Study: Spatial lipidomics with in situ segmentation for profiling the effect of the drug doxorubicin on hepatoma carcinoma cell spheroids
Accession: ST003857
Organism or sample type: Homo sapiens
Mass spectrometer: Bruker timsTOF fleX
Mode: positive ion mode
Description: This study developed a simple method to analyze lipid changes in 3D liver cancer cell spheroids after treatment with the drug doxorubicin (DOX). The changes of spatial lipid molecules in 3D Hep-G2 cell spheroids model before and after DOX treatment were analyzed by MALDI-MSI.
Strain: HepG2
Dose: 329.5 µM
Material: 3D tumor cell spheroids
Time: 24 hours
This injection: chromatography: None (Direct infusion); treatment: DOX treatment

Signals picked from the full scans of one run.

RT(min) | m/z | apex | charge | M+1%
1.36 | 569.911 | 5.7e3 | - | -
1.36 | 719.939 | 4.8e3 | 1 | 42
1.36 | 723.934 | 4.7e3 | 1 | 34
1.36 | 247.084 | 4.7e3 | 1 | 17
1.37 | 495.707 | 2.3e4 | - | -
1.37 | 364.810 | 9.0e3 | - | -
1.37 | 246.806 | 8.4e3 | - | -
1.37 | 610.609 | 8.1e3 | - | -
1.37 | 360.701 | 7.9e3 | - | -
1.37 | 494.715 | 7.4e3 | - | -
1.37 | 250.915 | 5.5e3 | - | -
1.37 | 386.811 | 5.3e3 | - | -
1.37 | 380.820 | 4.8e3 | - | -
1.37 | 384.811 | 4.5e3 | 1 | 37
1.37 | 570.918 | 8.7e3 | - | -
1.38 | 433.233 | 7.4e3 | 1 | 27
1.38 | 250.915 | 4.5e3 | - | -
1.38 | 357.972 | 6.5e3 | - | -
1.38 | 359.972 | 4.7e3 | - | -
1.38 | 274.270 | 4.6e3 | 1 | 15
1.40 | 357.972 | 9.0e3 | 1 | 26
1.40 | 570.918 | 8.1e3 | 1 | 27
1.40 | 274.270 | 5.7e3 | 1 | 17
1.40 | 375.983 | 5.6e3 | 1 | 29
1.40 | 433.233 | 5.0e3 | 1 | 28
1.40 | 587.920 | 4.7e3 | 1 | 26
1.40 | 247.084 | 4.4e3 | 1 | 15
1.40 | 362.973 | 2.5e4 | 1 | 19
1.40 | 273.035 | 2.3e4 | 1 | 17
1.40 | 357.973 | 8.2e3 | - | -
1.41 | 273.035 | 2.0e4 | 1 | 20
1.41 | 344.964 | 1.8e4 | - | -
1.41 | 357.972 | 4.4e3 | - | -
1.42 | 570.918 | 6.5e3 | 1 | 26
1.42 | 344.964 | 2.4e4 | 1 | 20
1.42 | 357.972 | 6.2e3 | - | -
1.42 | 273.035 | 2.1e4 | 1 | 17
1.43 | 570.917 | 8.3e3 | 1 | 29
1.43 | 359.972 | 5.7e3 | - | -
1.43 | 587.920 | 5.1e3 | - | -
